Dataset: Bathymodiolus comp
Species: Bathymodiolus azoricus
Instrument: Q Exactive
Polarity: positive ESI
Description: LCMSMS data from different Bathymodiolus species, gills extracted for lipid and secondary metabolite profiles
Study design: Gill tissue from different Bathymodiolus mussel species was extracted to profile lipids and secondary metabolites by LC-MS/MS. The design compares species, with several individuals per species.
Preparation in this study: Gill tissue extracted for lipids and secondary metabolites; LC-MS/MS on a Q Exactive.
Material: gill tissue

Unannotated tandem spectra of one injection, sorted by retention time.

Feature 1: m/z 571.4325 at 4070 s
strong (>30%): 486.3676
medium (5-30%): 59.0499 90.9771 471.3443 487.3712
weak (<5%): 57.0706 71.0862 86.0969 87.0446 89.0602 104.1075 117.0910 133.0859 472.3470

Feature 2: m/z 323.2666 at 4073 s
strong (>30%): 262.2140
medium (5-30%): 263.2175 294.8357 323.2654
weak (<5%): 59.0500 66.9930 109.0500 232.8349 249.2064 250.8472 264.2293 276.8247 295.8362 308.2428

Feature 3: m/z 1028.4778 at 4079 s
strong (>30%): 86.0968 146.9816 623.4995
medium (5-30%): 184.0728 491.2527 601.5184 602.5201 624.5025 747.4932
weak (<5%): 81.0701 83.0860 95.0859 748.4922 806.5652

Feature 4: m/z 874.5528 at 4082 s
strong (>30%): 86.0968 146.9816 623.4996
medium (5-30%): 601.5175 624.5032 747.4898 806.5598
weak (<5%): 81.0702 83.0858 90.9769 184.0732 528.3438 602.5226 748.4919

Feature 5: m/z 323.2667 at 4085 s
strong (>30%): 262.2138
medium (5-30%): 263.2173 294.8353 323.2653
weak (<5%): 59.0499 82.0267 136.0730 232.8350 249.2068 250.8452 264.2290 276.8239 295.8373 308.2435

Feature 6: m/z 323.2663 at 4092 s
strong (>30%): 262.2137
medium (5-30%): 263.2171 294.8352 323.2655
weak (<5%): 59.0498 82.0267 109.0500 136.0730 232.8346 249.2059 264.2290 276.8245 295.8365 308.2424

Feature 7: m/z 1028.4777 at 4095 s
strong (>30%): 86.0968 146.9816 623.4996
medium (5-30%): 90.9770 184.0733 601.5168 624.5024 747.4952
weak (<5%): 83.0859 95.0857 109.1011 226.9512 734.4639 758.4695

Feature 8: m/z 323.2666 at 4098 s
strong (>30%): 262.2137
medium (5-30%): 263.2174 294.8352 323.2652
weak (<5%): 59.0498 82.0268 136.0729 232.8348 249.2054 250.8459 264.2296 276.8243 295.8363 308.2429

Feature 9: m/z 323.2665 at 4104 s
strong (>30%): 262.2138
medium (5-30%): 263.2173 294.8352 323.2654
weak (<5%): 59.0500 82.0268 109.0496 123.0654 136.0731 232.8350 249.2059 264.2292 295.8360 308.2430

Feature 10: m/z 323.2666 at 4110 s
strong (>30%): 262.2138
medium (5-30%): 263.2176 294.8353 323.2652
weak (<5%): 59.0499 82.0270 101.0599 122.0576 136.0729 232.8352 250.8452 264.2286 295.8367 308.2426

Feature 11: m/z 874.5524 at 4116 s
strong (>30%): 86.0969 146.9816 623.4998
medium (5-30%): 90.9769 313.2730 601.5186 624.5045 747.4935
weak (<5%): 71.0734 158.9637 184.0731 288.9216 748.4947 806.5659

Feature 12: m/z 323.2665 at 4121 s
strong (>30%): 262.2138
medium (5-30%): 263.2172 294.8352 323.2654
weak (<5%): 59.0499 82.0267 109.0501 136.0729 232.8351 249.2057 264.2293 276.8248 295.8376 308.2427

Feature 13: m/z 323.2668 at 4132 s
strong (>30%): 262.2140
medium (5-30%): 263.2176 294.8356 323.2659
weak (<5%): 59.0499 82.0268 109.0502 123.0656 136.0734 232.8348 249.2059 264.2293 295.8362 308.2431

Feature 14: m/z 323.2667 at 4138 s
strong (>30%): 262.2140
medium (5-30%): 263.2173 294.8357 323.2657
weak (<5%): 59.0499 82.0268 90.9770 123.0656 136.0733 232.8354 249.2060 264.2292 295.8363 308.2437

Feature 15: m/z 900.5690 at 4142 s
strong (>30%): 86.0970 146.9817 649.5158
medium (5-30%): 90.9771 367.3217 627.5334 650.5184 773.5100
weak (<5%): 95.0861 158.9643 184.0739 774.5168 832.5801 900.5817

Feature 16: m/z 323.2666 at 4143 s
strong (>30%): 262.2140
medium (5-30%): 263.2176 294.8356 308.2430 323.2664
weak (<5%): 59.0492 82.0268 101.0592 109.0502 136.0722 232.8347 249.2067 264.2295 295.8370

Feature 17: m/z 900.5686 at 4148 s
strong (>30%): 86.0970 146.9818 649.5164
medium (5-30%): 90.9771 367.3212 627.5340 650.5204 773.5058
weak (<5%): 69.0705 83.0859 463.2186 532.3785 774.5139 900.5642

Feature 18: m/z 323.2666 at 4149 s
strong (>30%): 262.2141
medium (5-30%): 263.2178 294.8357 323.2663
weak (<5%): 59.0500 82.0268 101.0598 109.0501 122.0575 136.0735 232.8350 249.2077 264.2290 308.2430

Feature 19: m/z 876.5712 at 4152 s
strong (>30%): 86.0969 146.9817 625.5154
medium (5-30%): 90.9771 603.5349 604.5351 626.5184 749.5099 808.5792
weak (<5%): 81.0704 83.0861 184.0736 291.9924 624.5062

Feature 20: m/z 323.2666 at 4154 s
strong (>30%): 262.2141
medium (5-30%): 263.2175 294.8356 323.2664
weak (<5%): 59.0492 82.0261 109.0494 122.0572 136.0725 232.8358 249.2074 264.2293 295.8371 308.2432

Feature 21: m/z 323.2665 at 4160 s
strong (>30%): 262.2141
medium (5-30%): 263.2174 294.8356 308.2429 323.2662
weak (<5%): 59.0493 82.0269 109.0495 122.0571 136.0729 232.8354 249.2053 264.2299 295.8369

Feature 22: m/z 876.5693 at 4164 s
strong (>30%): 86.0969 146.9816 625.5153
medium (5-30%): 90.9769 603.5343 626.5188 749.5062 808.5875
weak (<5%): 81.0704 83.0859 95.0859 184.0734 604.5374 624.5023

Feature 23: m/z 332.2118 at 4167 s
strong (>30%): 270.2697 332.2121
medium (5-30%): 260.8747 269.2667 304.8644
weak (<5%): 98.9846 242.8640 259.8774 268.2633 271.2723 286.8540 303.8674

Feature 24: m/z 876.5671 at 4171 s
strong (>30%): 86.0969 146.9817 603.5339 625.5157
medium (5-30%): 90.9771 589.4775 626.5185 749.5076
weak (<5%): 95.0863 309.2030 495.2839 590.4819 604.5353 808.5747

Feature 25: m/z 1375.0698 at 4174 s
strong (>30%): 146.9817 603.5356 625.5166
medium (5-30%): 184.0737 599.5002 626.5167 749.5087 808.5753
weak (<5%): 97.1021 293.2848 604.5370 625.4181 733.5105 750.5110

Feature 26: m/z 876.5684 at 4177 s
strong (>30%): 86.0969 146.9817 625.5156
medium (5-30%): 313.2721 603.5344 604.5385 626.5191 749.5081 808.5787
weak (<5%): 71.0735 90.9770 493.2678 495.2845 750.5129

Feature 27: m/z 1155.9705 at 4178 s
strong (>30%): 589.4796
medium (5-30%): 86.0969 146.9817 184.0732 590.4843 625.5158
weak (<5%): 226.9514 288.9220 313.2745 603.5322 609.5171 626.5167 733.5110 749.5081

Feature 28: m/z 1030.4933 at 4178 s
strong (>30%): 86.0969 146.9817 625.5158
medium (5-30%): 313.2732 603.5345 626.5191 749.5085
weak (<5%): 83.0859 95.0859 184.0731 493.2672 604.5353 623.5063 808.5833

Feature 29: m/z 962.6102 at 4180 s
strong (>30%): 749.5459 779.5572
medium (5-30%): 86.0969 146.9816 603.5335 625.5156 626.5160 661.5361 662.5394 719.5367 748.5396 750.5483 780.5611
weak (<5%): 705.5223

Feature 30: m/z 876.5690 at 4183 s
strong (>30%): 86.0969 146.9816 625.5155
medium (5-30%): 313.2732 603.5344 604.5378 626.5187 749.5082 808.5808
weak (<5%): 71.0734 81.0703 95.0858 493.2677 750.5098
